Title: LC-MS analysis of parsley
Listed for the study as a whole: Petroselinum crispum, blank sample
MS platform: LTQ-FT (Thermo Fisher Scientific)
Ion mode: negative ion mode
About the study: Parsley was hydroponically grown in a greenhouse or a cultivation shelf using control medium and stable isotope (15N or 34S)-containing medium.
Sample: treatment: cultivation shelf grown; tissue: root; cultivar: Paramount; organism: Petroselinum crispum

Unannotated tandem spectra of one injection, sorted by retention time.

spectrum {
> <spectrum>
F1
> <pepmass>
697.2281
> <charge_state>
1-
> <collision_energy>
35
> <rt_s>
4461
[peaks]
#1 254.1620(66)
#2 272.0721(90)
#3 306.2519(137)
#4 323.3498(105)
#5 341.1715(67)
#6 395.1640(189)
#7 415.2419(74)
#8 501.2303(999)
#9 519.5068(152)
#10 521.3029(593)
#11 533.2002(92)
#12 551.3398(200)
#13 653.4099(177)
#14 679.0350(83)
}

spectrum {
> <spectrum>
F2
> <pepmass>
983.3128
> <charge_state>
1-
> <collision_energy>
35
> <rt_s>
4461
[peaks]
#1 362.2974(568)
#2 513.2109(341)
#3 564.4894(519)
#4 617.1124(226)
#5 659.7542(297)
#6 719.9639(198)
#7 758.3885(999)
#8 770.4150(308)
#9 787.0421(190)
#10 806.2865(217)
#11 845.5507(559)
#12 921.7153(224)
#13 955.2214(369)
#14 966.4315(294)
}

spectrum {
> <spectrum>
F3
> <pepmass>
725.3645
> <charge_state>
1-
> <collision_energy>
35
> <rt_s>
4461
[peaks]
#1 367.1404(664)
#2 394.4011(614)
#3 447.2651(608)
#4 491.2133(888)
#5 513.2915(955)
#6 533.8942(785)
#7 551.7411(999)
#8 588.5829(466)
#9 639.6678(473)
#10 643.9455(493)
#11 662.8293(522)
#12 679.1860(817)
#13 681.1884(505)
#14 706.6109(829)
}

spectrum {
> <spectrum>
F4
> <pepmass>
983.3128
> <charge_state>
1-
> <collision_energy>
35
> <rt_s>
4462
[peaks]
#1 305.9062(999)
#2 409.4868(276)
#3 661.3434(446)
#4 679.0577(285)
#5 802.7062(241)
#6 803.4563(181)
#7 809.9631(319)
#8 848.6952(185)
#9 855.4003(623)
#10 861.8818(181)
#11 868.7059(584)
#12 888.4951(279)
#13 894.2771(255)
#14 937.8553(313)
}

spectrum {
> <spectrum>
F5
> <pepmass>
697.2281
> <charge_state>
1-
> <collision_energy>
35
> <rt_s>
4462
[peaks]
#1 272.2130(246)
#2 304.1584(83)
#3 355.1115(88)
#4 396.2117(96)
#5 489.3542(100)
#6 501.2155(999)
#7 502.3238(400)
#8 520.2609(86)
#9 521.2291(359)
#10 522.3422(168)
#11 551.2273(97)
#12 654.4125(112)
#13 679.3597(91)
#14 680.2537(200)
}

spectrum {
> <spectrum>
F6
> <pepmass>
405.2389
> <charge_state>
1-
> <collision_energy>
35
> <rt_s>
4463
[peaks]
#1 192.0002(84)
#2 260.1867(188)
#3 270.3339(73)
#4 286.3090(232)
#5 287.2814(50)
#6 290.3588(49)
#7 302.2161(135)
#8 312.2818(51)
#9 318.3057(328)
#10 319.2992(62)
#11 329.2868(999)
#12 359.1878(115)
#13 361.2833(743)
#14 373.3380(84)
}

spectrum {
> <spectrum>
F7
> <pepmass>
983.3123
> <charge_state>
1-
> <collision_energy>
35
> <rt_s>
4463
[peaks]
#1 304.2171(230)
#2 566.0570(617)
#3 675.5405(209)
#4 802.1594(292)
#5 803.0747(273)
#6 819.5898(639)
#7 825.3385(193)
#8 845.4950(409)
#9 850.9398(255)
#10 869.6555(345)
#11 914.6677(419)
#12 939.6611(192)
#13 965.4023(999)
#14 968.3496(212)
}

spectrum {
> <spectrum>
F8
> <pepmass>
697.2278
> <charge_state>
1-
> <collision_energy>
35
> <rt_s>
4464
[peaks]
#1 254.1136(40)
#2 306.1359(113)
#3 323.1789(82)
#4 341.2422(74)
#5 395.2067(175)
#6 415.3544(38)
#7 457.2701(62)
#8 489.3254(69)
#9 501.1964(999)
#10 503.2281(48)
#11 519.4290(58)
#12 521.2454(656)
#13 551.2766(142)
#14 678.5927(41)
}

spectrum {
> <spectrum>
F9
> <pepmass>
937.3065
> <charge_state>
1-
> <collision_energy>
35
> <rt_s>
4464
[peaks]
#1 459.2110(21)
#2 461.2986(31)
#3 487.1874(43)
#4 515.3039(44)
#5 609.3726(45)
#6 625.2879(655)
#7 635.3465(43)
#8 639.2353(29)
#9 653.2493(88)
#10 679.2254(141)
#11 745.2297(30)
#12 773.3620(366)
#13 799.2592(355)
#14 817.2022(999)
}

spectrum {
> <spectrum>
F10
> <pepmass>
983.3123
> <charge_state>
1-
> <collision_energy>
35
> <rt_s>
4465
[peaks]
#1 431.4297(203)
#2 594.4843(172)
#3 621.1196(281)
#4 645.4843(235)
#5 665.6024(347)
#6 708.0889(231)
#7 787.2197(159)
#8 819.2993(253)
#9 849.8160(238)
#10 862.5757(396)
#11 880.9514(999)
#12 901.0760(166)
#13 963.5894(329)
#14 966.4949(369)
}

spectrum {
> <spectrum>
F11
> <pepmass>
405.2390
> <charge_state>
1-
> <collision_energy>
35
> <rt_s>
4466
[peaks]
#1 192.1400(85)
#2 217.2325(43)
#3 260.2120(159)
#4 270.2108(79)
#5 286.2504(310)
#6 290.3514(45)
#7 302.3440(124)
#8 312.2322(56)
#9 318.2725(337)
#10 329.2899(999)
#11 341.3546(53)
#12 359.3230(176)
#13 361.2876(708)
#14 373.3497(71)
}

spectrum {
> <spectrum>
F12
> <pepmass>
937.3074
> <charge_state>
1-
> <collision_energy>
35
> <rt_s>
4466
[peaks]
#1 461.2396(52)
#2 487.3733(31)
#3 581.3042(23)
#4 609.1631(55)
#5 625.2817(635)
#6 635.3448(32)
#7 639.3072(22)
#8 653.2060(62)
#9 679.2267(102)
#10 745.3630(41)
#11 773.3328(310)
#12 799.3218(267)
#13 817.2101(999)
}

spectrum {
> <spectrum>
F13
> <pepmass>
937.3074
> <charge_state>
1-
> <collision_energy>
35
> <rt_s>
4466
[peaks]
#1 461.3809(43)
#2 609.2313(38)
#3 625.2947(562)
#4 626.2788(332)
#5 653.1199(64)
#6 654.1891(37)
#7 679.2216(123)
#8 680.2136(57)
#9 773.2456(297)
#10 774.2735(188)
#11 799.3273(294)
#12 800.3245(156)
#13 817.2416(999)
#14 818.2874(633)
}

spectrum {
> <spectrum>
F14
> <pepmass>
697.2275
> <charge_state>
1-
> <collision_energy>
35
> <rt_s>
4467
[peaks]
#1 272.0764(117)
#2 341.1820(92)
#3 395.3083(208)
#4 457.2729(121)
#5 489.3038(68)
#6 501.2242(999)
#7 502.2581(326)
#8 519.3419(121)
#9 521.1536(563)
#10 522.2199(159)
#11 533.2059(59)
#12 551.2870(158)
#13 653.2250(163)
#14 680.1375(79)
}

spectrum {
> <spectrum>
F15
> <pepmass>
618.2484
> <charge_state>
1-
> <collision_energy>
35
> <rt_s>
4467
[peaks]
#1 540.3362(114)
#2 556.3338(31)
#3 574.2495(999)
#4 600.2949(385)
}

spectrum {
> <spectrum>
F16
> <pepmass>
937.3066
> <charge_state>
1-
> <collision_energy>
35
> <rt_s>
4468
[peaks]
#1 461.2191(34)
#2 609.3275(32)
#3 625.2770(625)
#4 626.2768(237)
#5 653.2034(62)
#6 654.1897(30)
#7 679.2209(137)
#8 680.2880(67)
#9 773.2669(280)
#10 774.3710(152)
#11 799.2506(239)
#12 800.3336(130)
#13 817.2174(999)
#14 818.2108(579)
}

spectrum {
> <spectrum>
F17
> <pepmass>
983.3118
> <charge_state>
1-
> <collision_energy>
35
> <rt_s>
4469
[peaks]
#1 550.4700(166)
#2 648.4171(278)
#3 667.3371(249)
#4 677.5608(188)
#5 825.8539(179)
#6 847.4233(213)
#7 880.5625(220)
#8 920.8656(188)
#9 921.6212(282)
#10 940.4668(273)
#11 941.3849(730)
#12 949.3264(424)
#13 966.9036(999)
#14 967.5675(993)
}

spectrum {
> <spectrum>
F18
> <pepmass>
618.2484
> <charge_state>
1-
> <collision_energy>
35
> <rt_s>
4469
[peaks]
#1 362.3331(24)
#2 540.3179(140)
#3 556.2491(47)
#4 574.3087(999)
#5 600.3022(430)
}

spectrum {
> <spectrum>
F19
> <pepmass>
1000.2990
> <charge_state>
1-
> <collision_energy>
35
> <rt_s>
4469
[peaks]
#1 884.2749(23)
#2 937.3531(999)
}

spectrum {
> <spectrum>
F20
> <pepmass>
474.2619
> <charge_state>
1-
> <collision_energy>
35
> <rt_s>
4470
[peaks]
#1 277.2936(999)
}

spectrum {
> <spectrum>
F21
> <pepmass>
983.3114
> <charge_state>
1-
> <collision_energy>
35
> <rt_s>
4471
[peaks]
#1 306.2235(492)
#2 374.1489(362)
#3 554.3097(215)
#4 602.6356(258)
#5 646.5791(199)
#6 710.8154(254)
#7 724.5533(567)
#8 803.2556(329)
#9 825.5011(455)
#10 829.3375(339)
#11 856.4897(253)
#12 939.5532(452)
#13 941.5217(999)
#14 955.2473(231)
}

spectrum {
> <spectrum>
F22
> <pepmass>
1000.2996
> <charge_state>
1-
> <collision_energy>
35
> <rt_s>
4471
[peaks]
#1 684.5694(36)
#2 817.1359(28)
#3 937.2388(999)
}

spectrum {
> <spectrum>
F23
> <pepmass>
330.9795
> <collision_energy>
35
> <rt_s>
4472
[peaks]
#1 119.0283(28)
#2 181.0677(69)
#3 235.0532(57)
#4 247.1728(34)
#5 269.2996(52)
#6 270.7351(26)
#7 284.9410(111)
#8 286.2408(31)
#9 310.8950(54)
#10 311.9880(63)
#11 313.3151(999)
}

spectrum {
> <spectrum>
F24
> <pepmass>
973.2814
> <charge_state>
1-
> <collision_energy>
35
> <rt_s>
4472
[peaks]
#1 643.9713(25)
#2 834.1536(26)
#3 852.2855(22)
#4 853.3498(45)
#5 928.8085(28)
#6 937.3012(999)
}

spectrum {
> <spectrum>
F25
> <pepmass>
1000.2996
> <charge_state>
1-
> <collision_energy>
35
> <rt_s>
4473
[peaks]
#1 637.0347(23)
#2 774.5466(27)
#3 818.2021(28)
#4 850.3237(33)
#5 862.9745(25)
#6 937.3069(130)
#7 938.3837(999)
#8 969.5552(69)
}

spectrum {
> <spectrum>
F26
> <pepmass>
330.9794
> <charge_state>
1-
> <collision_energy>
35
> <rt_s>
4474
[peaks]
#1 181.0148(84)
#2 234.8528(24)
#3 251.2263(24)
#4 285.0380(126)
#5 288.3277(27)
#6 295.2882(22)
#7 297.8263(32)
#8 302.3740(31)
#9 312.2527(63)
#10 313.3563(999)
#11 315.2758(61)
}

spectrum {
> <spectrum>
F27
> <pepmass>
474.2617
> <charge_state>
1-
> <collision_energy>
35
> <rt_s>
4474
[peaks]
#1 277.2686(999)
}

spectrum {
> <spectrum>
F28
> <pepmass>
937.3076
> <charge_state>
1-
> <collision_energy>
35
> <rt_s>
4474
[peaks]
#1 625.1946(212)
#2 626.3013(412)
#3 627.2350(413)
#4 654.1075(74)
#5 680.2440(200)
#6 773.1082(69)
#7 774.2787(181)
#8 775.2953(286)
#9 799.3358(64)
#10 800.2576(133)
#11 801.3453(158)
#12 817.3770(155)
#13 818.2017(682)
#14 819.2621(999)
}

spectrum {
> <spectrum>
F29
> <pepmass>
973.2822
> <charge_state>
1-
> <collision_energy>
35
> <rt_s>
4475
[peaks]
#1 774.3079(23)
#2 817.8568(67)
#3 852.3851(60)
#4 896.5354(22)
#5 937.2465(999)
#6 955.4227(36)
}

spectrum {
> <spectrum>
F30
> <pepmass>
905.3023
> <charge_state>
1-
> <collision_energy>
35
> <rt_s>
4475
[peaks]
#1 353.2697(24)
#2 515.3542(34)
#3 711.4614(34)
#4 875.2542(497)
#5 887.2654(999)
}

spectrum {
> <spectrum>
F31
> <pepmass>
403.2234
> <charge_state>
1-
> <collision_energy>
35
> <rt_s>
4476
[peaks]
#1 261.2957(35)
#2 339.3203(284)
#3 341.2986(25)
#4 357.2734(999)
#5 359.2002(138)
#6 374.9415(29)
#7 385.2022(97)
}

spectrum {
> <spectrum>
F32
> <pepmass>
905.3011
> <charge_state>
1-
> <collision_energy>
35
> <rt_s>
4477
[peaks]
#1 353.3131(53)
#2 515.2571(24)
#3 711.3127(28)
#4 875.3452(629)
#5 887.2987(999)
}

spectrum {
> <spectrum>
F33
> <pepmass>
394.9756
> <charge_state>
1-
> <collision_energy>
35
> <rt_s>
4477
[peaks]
#1 331.0354(999)
}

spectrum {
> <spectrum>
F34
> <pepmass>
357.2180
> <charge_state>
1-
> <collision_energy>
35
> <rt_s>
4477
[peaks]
#1 160.1360(102)
#2 186.0040(84)
#3 188.0202(958)
#4 205.1459(148)
#5 231.1632(65)
#6 274.0087(42)
#7 286.3080(56)
#8 296.3089(90)
#9 298.2114(183)
#10 312.3506(184)
#11 314.2360(320)
#12 339.2615(965)
#13 340.2642(999)
#14 341.3043(59)
}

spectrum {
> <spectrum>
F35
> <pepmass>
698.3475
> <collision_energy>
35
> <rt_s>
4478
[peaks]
#1 254.0290(319)
#2 272.0427(328)
#3 306.1021(334)
#4 342.4197(119)
#5 395.3452(149)
#6 425.4268(163)
#7 458.2326(218)
#8 501.2023(317)
#9 502.3204(999)
#10 522.4144(611)
#11 568.9523(176)
#12 651.8997(157)
#13 654.2767(328)
#14 680.5668(271)
}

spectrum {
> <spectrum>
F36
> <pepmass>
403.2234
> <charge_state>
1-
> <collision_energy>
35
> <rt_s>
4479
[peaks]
#1 275.0538(28)
#2 339.2384(243)
#3 357.3799(999)
#4 359.3432(133)
#5 360.3126(25)
#6 381.1839(37)
#7 385.3561(117)
}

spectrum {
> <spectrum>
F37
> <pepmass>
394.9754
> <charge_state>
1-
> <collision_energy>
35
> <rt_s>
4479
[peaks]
#1 331.0469(999)
}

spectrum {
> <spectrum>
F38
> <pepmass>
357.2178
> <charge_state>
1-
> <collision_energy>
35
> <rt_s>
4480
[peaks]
#1 131.9313(37)
#2 160.1285(47)
#3 185.9801(44)
#4 188.0454(764)
#5 205.0793(126)
#6 231.1928(57)
#7 232.1776(36)
#8 286.2120(42)
#9 298.2271(147)
#10 312.2621(115)
#11 314.2275(290)
#12 339.2878(809)
#13 340.2540(999)
#14 341.2828(45)
}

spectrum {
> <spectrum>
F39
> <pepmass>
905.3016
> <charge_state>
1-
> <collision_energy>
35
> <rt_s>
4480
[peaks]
#1 353.2807(101)
#2 409.1635(29)
#3 515.3112(35)
#4 516.3355(26)
#5 693.4243(20)
#6 875.2668(479)
#7 876.3682(467)
#8 887.2476(927)
#9 888.2646(999)
}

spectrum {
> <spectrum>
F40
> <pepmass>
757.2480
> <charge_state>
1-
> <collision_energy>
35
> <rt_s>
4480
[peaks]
#1 256.0273(86)
#2 311.1163(140)
#3 351.1835(120)
#4 383.3509(154)
#5 395.4492(333)
#6 400.9315(204)
#7 531.3548(366)
#8 549.4135(304)
#9 581.4434(999)
#10 699.0798(144)
#11 710.9857(117)
#12 720.1109(171)
#13 728.2098(98)
#14 738.9824(248)
}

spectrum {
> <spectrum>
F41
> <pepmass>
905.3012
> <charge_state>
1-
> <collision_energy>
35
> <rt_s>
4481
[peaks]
#1 353.2238(43)
#2 354.1313(41)
#3 516.2883(40)
#4 712.4554(21)
#5 875.3105(232)
#6 876.2793(573)
#7 887.2276(327)
#8 888.2587(999)
}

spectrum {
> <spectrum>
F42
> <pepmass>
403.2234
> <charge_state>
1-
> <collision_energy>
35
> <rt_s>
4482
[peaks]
#1 206.1083(23)
#2 285.1574(22)
#3 307.1166(25)
#4 314.2702(34)
#5 340.4185(166)
#6 358.3558(999)
#7 360.2572(73)
#8 361.0057(35)
#9 376.3713(41)
#10 385.7231(61)
#11 387.1662(61)
#12 389.1127(60)
}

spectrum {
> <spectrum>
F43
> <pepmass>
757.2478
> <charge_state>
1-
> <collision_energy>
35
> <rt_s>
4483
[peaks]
#1 373.2720(248)
#2 383.1927(110)
#3 387.0270(147)
#4 395.1788(317)
#5 401.1618(188)
#6 501.4480(100)
#7 531.2688(828)
#8 581.2498(999)
#9 595.5118(153)
#10 656.5965(161)
#11 697.2213(88)
#12 711.1094(203)
#13 726.4273(197)
#14 739.1799(340)
}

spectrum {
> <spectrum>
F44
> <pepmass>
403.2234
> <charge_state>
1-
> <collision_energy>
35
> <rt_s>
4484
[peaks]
#1 154.0672(30)
#2 201.0151(21)
#3 277.3239(58)
#4 298.1946(51)
#5 328.1129(55)
#6 344.0746(24)
#7 357.3007(122)
#8 358.3742(999)
#9 360.2226(87)
#10 373.1075(25)
#11 385.3519(230)
#12 386.3586(33)
}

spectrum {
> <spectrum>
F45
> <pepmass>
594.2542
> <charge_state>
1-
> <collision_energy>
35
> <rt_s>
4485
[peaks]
#1 175.0517(246)
#2 333.3239(66)
#3 383.8772(107)
#4 403.2281(92)
#5 504.1824(113)
#6 509.9547(67)
#7 532.3122(690)
#8 547.7650(166)
#9 548.4323(96)
#10 550.2396(999)
#11 561.5876(150)
#12 562.2463(86)
#13 575.9772(417)
#14 576.6599(99)
}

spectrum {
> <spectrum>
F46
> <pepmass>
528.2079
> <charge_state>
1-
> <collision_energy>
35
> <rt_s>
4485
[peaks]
#1 175.1173(999)
#2 315.1689(226)
#3 346.1909(792)
#4 349.2026(309)
#5 374.3184(217)
#6 438.9696(598)
#7 441.2578(895)
#8 448.1005(839)
#9 465.3424(253)
#10 466.2907(256)
#11 500.8872(468)
#12 501.7975(214)
#13 507.1716(580)
#14 511.3927(787)
}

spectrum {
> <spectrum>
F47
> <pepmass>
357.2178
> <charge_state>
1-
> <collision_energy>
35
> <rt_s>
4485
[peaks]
#1 159.9798(63)
#2 186.0097(58)
#3 188.0664(811)
#4 189.1375(114)
#5 205.1406(112)
#6 286.2813(60)
#7 296.2817(105)
#8 298.2874(70)
#9 312.3016(121)
#10 314.2357(227)
#11 315.3010(107)
#12 339.2467(554)
#13 340.2950(999)
#14 341.3468(284)
}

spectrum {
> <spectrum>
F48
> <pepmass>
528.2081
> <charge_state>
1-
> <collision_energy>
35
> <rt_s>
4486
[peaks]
#1 175.0632(999)
#2 329.1594(214)
#3 338.2911(130)
#4 373.2990(120)
#5 421.3110(95)
#6 433.1768(129)
#7 441.4545(199)
#8 442.7675(138)
#9 447.5403(139)
#10 467.2228(124)
#11 482.3495(177)
#12 490.5599(114)
#13 492.3415(201)
#14 493.9748(369)
}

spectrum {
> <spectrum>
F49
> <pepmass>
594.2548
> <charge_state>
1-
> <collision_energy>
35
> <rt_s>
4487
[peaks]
#1 175.0579(357)
#2 305.0953(56)
#3 329.1586(45)
#4 407.8647(36)
#5 428.9004(46)
#6 463.2660(55)
#7 518.5076(39)
#8 532.3266(367)
#9 548.1534(55)
#10 550.3620(999)
#11 556.6514(44)
#12 558.1344(70)
#13 561.8913(175)
#14 576.4490(691)
}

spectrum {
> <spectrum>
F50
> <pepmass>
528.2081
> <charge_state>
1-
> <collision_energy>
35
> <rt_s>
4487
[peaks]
#1 175.0965(999)
#2 176.0839(448)
#3 263.2026(195)
#4 287.3403(187)
#5 294.1146(257)
#6 337.3956(244)
#7 405.0707(624)
#8 431.2166(259)
#9 449.6534(260)
#10 457.1447(364)
#11 483.2210(468)
#12 485.0024(522)
#13 509.3743(571)
#14 511.5081(653)
}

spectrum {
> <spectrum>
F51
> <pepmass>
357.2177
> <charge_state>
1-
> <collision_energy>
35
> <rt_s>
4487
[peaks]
#1 159.9938(63)
#2 186.0377(57)
#3 188.0001(868)
#4 189.1483(151)
#5 205.1316(102)
#6 231.1216(58)
#7 296.3210(103)
#8 298.2843(100)
#9 312.3453(104)
#10 314.2549(216)
#11 315.3544(111)
#12 339.3213(622)
#13 340.3048(999)
#14 341.3286(325)
}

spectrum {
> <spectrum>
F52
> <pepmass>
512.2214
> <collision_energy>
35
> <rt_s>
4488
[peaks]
#1 329.3635(520)
#2 338.1873(999)
#3 360.2692(414)
#4 362.0965(486)
#5 382.3260(332)
#6 385.6923(267)
#7 394.4078(289)
#8 443.7973(383)
#9 457.2405(484)
#10 474.2985(739)
#11 476.1257(725)
#12 493.3635(884)
#13 494.2124(270)
#14 497.2673(465)
}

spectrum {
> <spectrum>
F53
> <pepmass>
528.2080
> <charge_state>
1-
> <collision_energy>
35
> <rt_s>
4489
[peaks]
#1 175.0355(999)
#2 221.0532(124)
#3 251.1737(151)
#4 373.1975(207)
#5 377.1309(126)
#6 414.9620(191)
#7 456.3729(114)
#8 465.3703(137)
#9 473.5532(145)
#10 483.2706(126)
#11 484.0955(158)
#12 496.1125(247)
#13 510.0030(294)
#14 512.2203(131)
}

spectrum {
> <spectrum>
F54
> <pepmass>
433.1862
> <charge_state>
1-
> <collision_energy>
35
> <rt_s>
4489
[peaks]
#1 217.1651(87)
#2 306.2660(118)
#3 315.1943(96)
#4 317.2099(75)
#5 319.3322(93)
#6 329.1982(107)
#7 341.3181(105)
#8 345.4000(71)
#9 357.3563(757)
#10 371.4356(185)
#11 373.1290(89)
#12 389.2548(999)
#13 415.4211(174)
#14 418.1816(136)
}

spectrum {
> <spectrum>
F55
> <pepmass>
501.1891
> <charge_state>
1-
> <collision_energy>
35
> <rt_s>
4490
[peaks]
#1 175.0224(999)
#2 176.0450(130)
#3 176.9669(53)
#4 193.0155(22)
#5 289.2688(150)
#6 290.2016(41)
#7 299.2917(39)
#8 329.2654(107)
#9 330.2938(47)
#10 372.9881(34)
#11 432.8148(26)
#12 457.3586(21)
#13 470.2859(28)
#14 485.4160(25)
}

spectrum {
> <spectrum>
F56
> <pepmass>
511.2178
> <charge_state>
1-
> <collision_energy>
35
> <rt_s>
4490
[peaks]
#1 286.1907(189)
#2 289.1462(113)
#3 308.3663(174)
#4 389.1118(102)
#5 422.1246(93)
#6 436.2686(164)
#7 450.4456(112)
#8 452.5062(145)
#9 453.1110(125)
#10 476.2847(999)
#11 481.2700(286)
#12 482.4966(228)
#13 493.2719(186)
#14 494.5225(108)
}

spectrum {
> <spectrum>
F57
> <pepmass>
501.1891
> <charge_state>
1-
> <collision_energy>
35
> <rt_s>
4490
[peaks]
#1 175.0183(999)
#2 176.0172(199)
#3 272.1013(42)
#4 289.3494(193)
#5 290.2870(133)
#6 299.2437(38)
#7 318.2916(59)
#8 329.2968(62)
#9 330.3844(90)
#10 367.3417(41)
#11 373.4450(37)
#12 432.9261(60)
#13 433.9763(35)
#14 466.3426(37)
}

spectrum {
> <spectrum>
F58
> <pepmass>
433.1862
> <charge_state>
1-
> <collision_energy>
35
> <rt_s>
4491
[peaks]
#1 159.0849(60)
#2 235.0966(38)
#3 271.3140(49)
#4 289.2861(66)
#5 306.2396(83)
#6 315.0458(56)
#7 318.2457(40)
#8 357.3013(495)
#9 373.2112(81)
#10 374.2473(74)
#11 387.2298(45)
#12 389.2883(999)
#13 415.2907(130)
#14 418.1008(102)
}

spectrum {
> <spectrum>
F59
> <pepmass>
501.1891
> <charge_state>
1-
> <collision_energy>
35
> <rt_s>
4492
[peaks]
#1 174.9462(999)
#2 176.0638(241)
#3 272.2599(24)
#4 284.3276(32)
#5 289.2332(66)
#6 290.2772(131)
#7 300.2705(24)
#8 317.2928(32)
#9 329.3889(31)
#10 330.2892(115)
#11 347.2718(25)
#12 373.2963(36)
#13 433.7779(34)
#14 456.4705(52)
}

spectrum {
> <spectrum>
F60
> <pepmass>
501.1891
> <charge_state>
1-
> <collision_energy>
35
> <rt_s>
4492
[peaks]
#1 174.9629(999)
#2 176.0533(138)
#3 177.0867(50)
#4 289.2892(224)
#5 290.3353(25)
#6 299.2501(43)
#7 317.1226(54)
#8 329.2667(117)
#9 330.0930(26)
#10 373.2393(35)
#11 407.3221(28)
#12 432.7888(32)
#13 457.1846(25)
#14 458.7010(23)
}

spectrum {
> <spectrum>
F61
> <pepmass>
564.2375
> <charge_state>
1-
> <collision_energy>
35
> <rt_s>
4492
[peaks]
#1 269.0915(79)
#2 270.1350(126)
#3 386.2036(81)
#4 403.3378(71)
#5 432.2629(30)
#6 468.3485(89)
#7 486.2852(296)
#8 504.4030(25)
#9 512.1031(93)
#10 520.3264(999)
#11 530.5088(55)
#12 546.3423(74)
}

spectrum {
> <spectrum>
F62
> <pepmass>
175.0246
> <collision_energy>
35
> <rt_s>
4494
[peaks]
#1 70.9940(73)
#2 84.8858(32)
#3 100.9969(31)
#4 112.9132(78)
#5 114.9915(999)
#6 126.9153(23)
#7 130.8958(32)
}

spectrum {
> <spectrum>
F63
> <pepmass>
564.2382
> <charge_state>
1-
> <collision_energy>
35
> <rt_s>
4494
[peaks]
#1 269.0199(70)
#2 270.0777(71)
#3 306.2050(27)
#4 386.3577(101)
#5 403.3113(109)
#6 424.2162(26)
#7 432.3218(32)
#8 442.4391(28)
#9 468.3179(119)
#10 486.4312(255)
#11 512.3751(134)
#12 520.2675(999)
#13 530.1689(83)
#14 546.2430(111)
}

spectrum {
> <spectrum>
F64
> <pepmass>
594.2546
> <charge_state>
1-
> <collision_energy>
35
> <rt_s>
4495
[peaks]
#1 174.9711(317)
#2 176.0692(195)
#3 317.3738(94)
#4 464.3691(89)
#5 531.3981(130)
#6 532.3354(313)
#7 533.2744(489)
#8 547.6308(195)
#9 550.1912(683)
#10 551.3522(999)
#11 562.1176(160)
#12 563.0599(123)
#13 576.3983(559)
#14 577.4999(462)
}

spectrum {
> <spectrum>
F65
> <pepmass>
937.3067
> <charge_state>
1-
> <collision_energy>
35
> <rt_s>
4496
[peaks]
#1 461.2251(58)
#2 487.2454(75)
#3 515.2487(46)
#4 609.2993(53)
#5 625.3226(702)
#6 635.0717(37)
#7 639.3603(44)
#8 653.1169(58)
#9 679.2942(129)
#10 745.4077(36)
#11 772.8583(71)
#12 773.4595(227)
#13 799.3585(475)
#14 817.3245(999)
}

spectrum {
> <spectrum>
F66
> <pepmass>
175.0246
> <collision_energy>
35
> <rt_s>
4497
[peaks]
#1 70.9772(84)
#2 84.9530(45)
#3 86.9498(21)
#4 100.9804(31)
#5 112.9920(61)
#6 114.9023(999)
#7 126.9320(26)
#8 130.9053(44)
}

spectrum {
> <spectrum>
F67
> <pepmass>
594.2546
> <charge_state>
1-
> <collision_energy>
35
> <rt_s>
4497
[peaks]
#1 174.9772(252)
#2 438.3868(67)
#3 442.3667(87)
#4 531.1470(211)
#5 532.3515(204)
#6 533.3765(98)
#7 550.2975(533)
#8 551.4122(999)
#9 554.9556(91)
#10 562.1579(74)
#11 562.9404(77)
#12 576.4580(244)
#13 577.4366(341)
#14 580.1883(89)
}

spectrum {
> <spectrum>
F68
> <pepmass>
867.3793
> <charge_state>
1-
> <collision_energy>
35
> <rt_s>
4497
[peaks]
#1 288.1344(287)
#2 306.2992(247)
#3 367.1895(383)
#4 424.8852(284)
#5 430.9052(356)
#6 525.7292(531)
#7 537.5044(451)
#8 609.3328(354)
#9 763.9019(363)
#10 767.3241(388)
#11 807.7818(999)
#12 822.1157(565)
#13 823.3210(420)
#14 849.1420(520)
}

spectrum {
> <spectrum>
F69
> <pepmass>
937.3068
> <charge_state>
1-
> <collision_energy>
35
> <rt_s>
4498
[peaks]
#1 459.1982(23)
#2 461.3333(62)
#3 487.2556(33)
#4 625.3359(527)
#5 635.1820(40)
#6 653.3524(38)
#7 679.3065(184)
#8 727.1660(39)
#9 771.4066(29)
#10 773.2161(285)
#11 799.3089(446)
#12 817.1578(999)
}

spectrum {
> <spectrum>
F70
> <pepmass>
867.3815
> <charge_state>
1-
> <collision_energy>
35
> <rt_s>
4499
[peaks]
#1 305.7811(247)
#2 384.2689(452)
#3 451.0683(352)
#4 463.1492(292)
#5 500.3307(301)
#6 512.0580(445)
#7 577.4009(999)
#8 793.6992(259)
#9 809.3672(305)
#10 831.4916(357)
#11 834.4072(518)
#12 844.8560(953)
#13 848.0482(350)
#14 849.2709(763)
}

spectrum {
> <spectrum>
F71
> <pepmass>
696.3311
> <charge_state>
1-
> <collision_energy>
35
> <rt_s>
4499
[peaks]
#1 254.2367(53)
#2 272.1024(144)
#3 288.0540(24)
#4 306.1373(999)
#5 557.9642(32)
#6 567.3585(38)
#7 636.5302(57)
#8 652.5499(26)
#9 678.3521(57)
}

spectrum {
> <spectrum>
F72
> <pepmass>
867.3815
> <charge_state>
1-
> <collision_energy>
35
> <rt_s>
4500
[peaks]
#1 268.1628(280)
#2 347.3732(424)
#3 358.2177(296)
#4 542.2405(381)
#5 609.0839(280)
#6 718.2149(432)
#7 721.2676(377)
#8 732.2222(843)
#9 738.4107(835)
#10 790.8679(387)
#11 820.6588(279)
#12 825.0367(999)
#13 826.2494(448)
#14 835.7637(280)
}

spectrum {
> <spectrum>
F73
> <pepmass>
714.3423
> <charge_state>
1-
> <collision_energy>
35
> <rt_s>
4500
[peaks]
#1 210.1173(25)
#2 254.1107(88)
#3 272.2402(37)
#4 306.1737(999)
#5 489.2481(24)
#6 514.2664(22)
#7 696.4336(83)
}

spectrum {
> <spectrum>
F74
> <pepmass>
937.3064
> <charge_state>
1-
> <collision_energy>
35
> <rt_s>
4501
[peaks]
#1 625.2237(599)
#2 626.2774(571)
#3 635.3043(125)
#4 653.2194(63)
#5 679.2353(115)
#6 680.3595(203)
#7 727.7275(62)
#8 773.4327(312)
#9 774.2353(353)
#10 799.3143(220)
#11 800.2263(395)
#12 817.2992(898)
#13 818.3016(999)
#14 878.6172(59)
}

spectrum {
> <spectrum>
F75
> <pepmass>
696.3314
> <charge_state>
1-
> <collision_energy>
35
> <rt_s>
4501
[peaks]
#1 254.0814(88)
#2 272.1355(58)
#3 288.1587(34)
#4 306.1679(999)
#5 527.8339(21)
#6 634.3482(21)
#7 678.2819(28)
}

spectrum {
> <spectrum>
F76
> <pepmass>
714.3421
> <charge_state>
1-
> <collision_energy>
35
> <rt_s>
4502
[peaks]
#1 254.1363(56)
#2 272.1480(47)
#3 288.0688(77)
#4 306.1336(999)
#5 498.3981(27)
#6 586.9379(23)
#7 667.4585(42)
#8 678.3244(35)
#9 695.7946(37)
#10 696.4584(33)
}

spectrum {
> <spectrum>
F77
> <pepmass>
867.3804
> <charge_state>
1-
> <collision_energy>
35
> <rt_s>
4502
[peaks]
#1 491.6612(735)
#2 496.2654(653)
#3 531.0168(415)
#4 538.2322(999)
#5 613.0469(540)
#6 650.4736(756)
#7 670.3450(438)
#8 704.7058(587)
#9 726.6268(515)
#10 743.1712(502)
#11 805.6131(715)
#12 823.9991(739)
#13 836.1921(461)
#14 849.6915(328)
}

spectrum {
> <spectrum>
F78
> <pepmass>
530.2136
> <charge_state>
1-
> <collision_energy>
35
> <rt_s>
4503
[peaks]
#1 168.8330(480)
#2 240.0673(101)
#3 241.0041(109)
#4 290.2753(162)
#5 297.0348(170)
#6 331.1776(918)
#7 357.4075(109)
#8 381.1321(349)
#9 386.6693(104)
#10 396.0503(149)
#11 494.0469(401)
#12 498.4423(999)
#13 501.0980(138)
#14 511.9446(142)
}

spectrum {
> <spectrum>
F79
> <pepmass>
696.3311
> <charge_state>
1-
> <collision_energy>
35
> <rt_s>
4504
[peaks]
#1 254.1011(90)
#2 255.1568(87)
#3 272.1594(92)
#4 288.0842(102)
#5 289.1942(48)
#6 306.1505(999)
#7 307.2041(598)
#8 389.3997(59)
#9 501.3063(81)
#10 617.4717(56)
#11 653.8065(48)
#12 657.8882(49)
#13 674.8087(51)
#14 679.8830(92)
}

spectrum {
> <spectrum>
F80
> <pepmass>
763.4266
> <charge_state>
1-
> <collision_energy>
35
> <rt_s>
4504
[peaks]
#1 509.5224(20)
#2 569.5840(999)
#3 613.4637(800)
}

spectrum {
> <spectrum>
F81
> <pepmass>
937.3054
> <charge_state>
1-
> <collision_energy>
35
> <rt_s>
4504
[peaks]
#1 516.1750(76)
#2 582.2903(70)
#3 625.4534(360)
#4 626.3973(603)
#5 679.3958(84)
#6 680.3586(250)
#7 773.2523(120)
#8 774.2947(309)
#9 799.3759(189)
#10 800.3604(254)
#11 814.3030(78)
#12 817.4646(739)
#13 818.3355(999)
#14 878.5218(110)
}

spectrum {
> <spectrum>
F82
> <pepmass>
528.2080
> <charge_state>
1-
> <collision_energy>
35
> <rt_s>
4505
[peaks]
#1 293.0164(237)
#2 297.9456(137)
#3 331.1024(273)
#4 343.1345(162)
#5 380.9420(554)
#6 395.2093(199)
#7 396.1287(311)
#8 449.1649(168)
#9 483.7828(144)
#10 494.2165(551)
#11 498.4778(999)
#12 501.0429(152)
#13 511.4233(166)
#14 512.2460(545)
}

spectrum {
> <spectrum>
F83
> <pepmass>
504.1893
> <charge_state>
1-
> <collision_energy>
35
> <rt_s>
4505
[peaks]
#1 175.0001(999)
#2 175.9874(202)
#3 177.9596(37)
#4 289.1890(138)
#5 290.2492(210)
#6 329.8381(55)
#7 348.4169(35)
#8 358.6681(31)
#9 374.0876(54)
#10 458.0656(102)
#11 465.8983(40)
#12 468.1711(198)
#13 472.1354(73)
#14 486.0531(52)
}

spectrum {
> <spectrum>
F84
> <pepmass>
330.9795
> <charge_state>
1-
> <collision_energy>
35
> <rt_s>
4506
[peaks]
#1 119.0033(110)
#2 177.0774(58)
#3 181.0183(621)
#4 203.9407(35)
#5 215.0164(32)
#6 235.0347(107)
#7 271.0244(43)
#8 285.0020(173)
#9 288.2987(42)
#10 289.0052(50)
#11 295.2245(48)
#12 303.2161(53)
#13 312.1519(165)
#14 313.2195(999)
}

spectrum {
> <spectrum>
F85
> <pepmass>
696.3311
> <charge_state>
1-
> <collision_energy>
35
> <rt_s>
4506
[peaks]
#1 253.8918(76)
#2 255.1413(36)
#3 272.1739(101)
#4 273.2971(43)
#5 288.1708(37)
#6 306.1261(999)
#7 307.0930(199)
#8 501.0983(27)
#9 521.4959(22)
#10 574.8634(23)
#11 634.8564(33)
#12 651.4178(43)
#13 653.2576(31)
#14 679.5325(23)
}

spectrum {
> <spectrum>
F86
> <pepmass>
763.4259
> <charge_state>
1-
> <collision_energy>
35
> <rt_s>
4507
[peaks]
#1 569.5102(999)
#2 613.4175(853)
}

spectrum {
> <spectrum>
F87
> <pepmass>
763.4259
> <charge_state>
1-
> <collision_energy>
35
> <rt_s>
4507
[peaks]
#1 569.5078(265)
#2 570.5110(999)
#3 613.5741(241)
#4 614.5357(650)
}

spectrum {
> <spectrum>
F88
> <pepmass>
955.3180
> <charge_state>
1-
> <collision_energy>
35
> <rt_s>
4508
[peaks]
#1 437.6888(60)
#2 463.1691(139)
#3 569.2199(461)
#4 570.4904(51)
#5 639.3525(307)
#6 773.4029(82)
#7 803.4685(798)
#8 817.3931(999)
#9 835.2496(196)
#10 909.2078(52)
#11 910.9535(66)
#12 912.7355(55)
#13 932.9406(74)
#14 937.3492(62)
}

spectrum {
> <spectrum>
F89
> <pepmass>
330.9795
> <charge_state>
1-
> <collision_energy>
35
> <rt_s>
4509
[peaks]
#1 118.9844(57)
#2 180.9614(388)
#3 204.0116(107)
#4 215.1848(41)
#5 215.9009(75)
#6 229.0889(36)
#7 235.1437(45)
#8 245.1172(39)
#9 271.1558(49)
#10 273.2460(37)
#11 274.2108(89)
#12 284.9688(200)
#13 287.2036(119)
#14 313.2753(999)
}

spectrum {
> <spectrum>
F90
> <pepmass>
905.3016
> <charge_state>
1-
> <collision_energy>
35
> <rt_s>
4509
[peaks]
#1 353.2260(23)
#2 675.2529(26)
#3 769.3665(29)
#4 875.2730(369)
#5 887.3019(999)
}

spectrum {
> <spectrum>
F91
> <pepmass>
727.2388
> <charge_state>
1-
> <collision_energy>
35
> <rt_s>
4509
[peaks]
#1 341.3203(86)
#2 353.2429(178)
#3 371.2014(97)
#4 395.2591(132)
#5 457.0801(56)
#6 501.3065(881)
#7 515.2711(71)
#8 519.3306(149)
#9 533.3621(153)
#10 537.1586(134)
#11 551.2661(999)
#12 683.4346(171)
#13 708.5547(72)
#14 709.3480(157)
}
